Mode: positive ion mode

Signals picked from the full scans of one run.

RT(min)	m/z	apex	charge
0.68	116.511	6.1e3	-
0.69	232.013	1.6e4	-
0.69	198.025	6.3e3	-
0.70	343.026	9.9e3	-
0.73	281.086	5.8e3	-
0.77	218.980	6.6e3	-
0.77	167.013	6.3e3	-
0.78	218.151	9.5e3	-
0.79	215.093	7.8e3	-
0.81	206.048	2.2e4	-
0.82	162.530	3.3e4	2
0.82	346.019	1.5e4	-
0.82	181.025	9.9e3	-
0.82	113.035	5.5e4	-
0.82	171.536	3.7e4	2
0.82	313.051	2.0e4	-
0.82	196.987	1.3e4	-
0.82	364.065	1.1e4	-
0.82	347.039	1.0e4	-
0.82	151.024	7.3e3	-
0.82	160.026	6.2e3	-
0.82	264.554	6.2e3	-
0.82	412.980	6.0e3	1
0.83	192.009	1.8e4	-
0.83	203.009	1.8e4	-
0.83	380.996	1.2e4	-
0.83	261.057	5.3e4	-
0.83	210.019	1.0e4	-
0.83	133.050	6.2e3	-
0.84	573.097	7.4e3	1
0.85	283.024	1.4e4	-
0.85	401.049	1.2e4	-
0.85	464.097	1.8e4	1
0.85	121.064	1.7e4	-
0.85	156.981	7.1e3	-
0.86	204.064	1.9e4	1
0.86	103.055	6.1e3	-
0.86	266.033	3.9e4	-
0.86	118.065	1.9e4	-
0.87	317.998	1.1e4	1
0.89	248.149	5.0e4	1
0.89	230.184	6.1e3	-
0.90	360.025	1.0e4	-
0.90	180.517	8.6e3	-
0.90	344.058	1.1e4	-
0.90	189.522	8.8e3	-
0.92	189.007	3.1e4	-
0.92	216.053	2.6e4	-
0.92	322.077	9.5e3	-
0.92	272.960	6.3e3	-
0.92	86.097	3.9e4	1
0.92	132.102	3.7e4	-
0.92	173.030	7.3e3	1
0.96	215.098	8.2e3	-
0.97	176.038	2.9e4	-
0.97	326.056	2.1e4	-
0.98	170.066	9.6e3	-
1.00	86.098	5.9e4	1
1.00	301.146	3.1e4	-
1.00	347.150	2.5e4	1
1.00	300.004	8.6e3	-
1.00	454.219	7.2e3	1
1.00	432.239	3.2e4	-
1.00	319.154	2.0e4	1
1.00	470.185	1.6e4	1
1.00	385.128	1.6e4	-
1.00	399.111	1.4e4	1
1.00	200.077	1.1e4	-
1.00	364.137	1.0e4	1
1.01	234.065	1.2e4	-
1.02	316.053	4.2e4	-
1.02	140.999	2.8e4	-
1.02	77.037	2.5e4	-
1.02	91.053	1.5e4	-
1.02	231.907	1.1e4	-
1.02	259.990	1.0e4	-
1.03	613.160	1.8e4	1
1.03	651.105	6.9e3	-
1.04	484.115	1.3e4	-
1.04	327.054	7.7e3	2
1.04	130.050	6.7e3	-
1.05	326.060	3.8e4	2
1.08	127.051	7.4e3	-
1.11	189.007	1.1e4	-
1.16	130.967	2.0e4	-
1.16	231.907	6.7e3	-
1.17	218.977	6.7e3	-
1.17	231.910	6.3e3	-
1.17	158.961	9.9e3	-
1.18	141.959	4.4e4	-
1.18	276.143	1.2e4	1
1.19	176.555	5.9e3	-
1.20	255.945	7.5e3	-
1.20	272.936	5.9e3	-
1.20	158.028	3.6e4	-
1.20	218.974	6.4e3	-
1.21	165.048	1.1e4	-
1.25	269.106	2.7e4	-
1.26	290.086	3.5e4	1
1.28	348.070	1.7e4	1
1.29	255.945	8.4e3	-
1.30	218.145	2.8e4	-
1.33	159.969	6.6e3	-
1.33	110.009	4.2e4	-
1.35	231.907	6.7e3	-
1.36	101.950	5.9e3	-
1.38	215.093	8.6e3	-
1.38	111.010	7.0e3	-
1.38	185.115	9.2e3	-
1.39	218.974	5.9e3	-
1.40	236.073	3.9e4	-
1.40	218.977	6.1e3	-
1.41	272.933	6.6e3	-
1.43	322.055	9.0e3	-
1.45	309.041	7.7e3	-
1.46	306.081	3.4e4	-
1.46	284.099	3.3e4	1
1.46	159.027	2.4e4	-
1.46	135.030	1.3e4	-
1.47	353.041	5.9e4	1
1.47	574.161	2.8e4	1
1.47	269.089	1.1e4	-
1.47	193.004	1.0e4	-
1.47	368.052	6.2e3	-
1.47	220.999	4.0e4	-
1.47	119.036	2.0e4	-
1.47	371.050	1.8e4	1
1.47	205.021	6.7e3	-
1.48	559.392	2.2e4	1
1.48	388.041	7.4e3	1
1.48	237.989	7.3e3	-
1.48	638.110	7.1e3	1
1.48	337.062	7.0e3	1
1.48	222.040	6.5e3	-
1.48	229.155	9.6e3	-
1.49	154.022	9.0e3	-
1.49	482.997	6.0e3	1
1.52	213.983	5.5e4	-
1.52	316.053	4.3e4	-
1.52	88.951	4.0e4	-
1.52	77.037	2.2e4	-
1.52	285.101	2.1e4	-
1.52	198.939	2.1e4	-
1.52	163.027	1.6e4	-
1.52	231.907	1.4e4	-
1.52	100.111	1.3e4	-
1.52	350.832	1.2e4	-
1.52	259.990	1.1e4	-
1.52	288.061	9.7e3	-
1.52	302.080	5.9e3	-
1.55	112.007	7.0e3	-
1.56	272.933	6.3e3	-
1.58	194.156	6.5e3	-
1.59	218.974	6.0e3	-
1.60	279.096	7.0e3	-
1.63	272.933	6.2e3	-
1.66	255.945	8.4e3	-
1.66	235.049	6.1e3	-
1.67	174.081	6.0e3	1
1.69	159.969	5.9e3	-
1.70	158.962	9.7e3	-
1.70	218.977	6.2e3	-
1.72	128.019	1.2e4	-
1.73	143.998	4.8e4	-
1.73	236.073	3.7e4	-
1.73	118.123	8.3e3	-
1.74	218.974	5.9e3	-
1.76	160.987	8.9e3	-
1.76	262.166	7.0e3	-
1.76	112.051	6.7e3	-
1.76	218.977	6.4e3	-
1.77	293.074	8.9e3	1
1.77	188.068	6.4e4	1
1.77	137.047	5.0e4	-
1.77	275.077	2.5e4	1
1.77	159.028	1.1e4	-
1.77	134.118	8.2e3	-
1.78	123.055	7.5e3	-
1.79	272.936	5.9e3	-
1.81	272.933	5.9e3	-
1.81	112.051	7.6e3	-
1.81	297.109	7.5e3	-
1.81	285.667	6.6e3	-
1.82	412.255	8.6e3	1
1.82	297.105	6.9e3	-
1.82	218.974	5.9e3	-
1.83	158.962	9.2e3	-
1.83	136.074	8.3e3	-
1.83	192.066	2.6e4	1
1.83	146.060	1.5e4	-
1.83	209.092	1.4e4	1
1.83	246.206	8.6e3	-
1.85	299.153	1.2e4	1
1.85	321.113	7.1e3	-
1.85	167.013	1.0e4	-
1.86	351.165	1.2e4	-
1.86	279.092	8.5e3	-
1.87	542.071	2.8e4	1
1.87	630.082	2.6e4	1
1.87	355.039	2.5e4	2
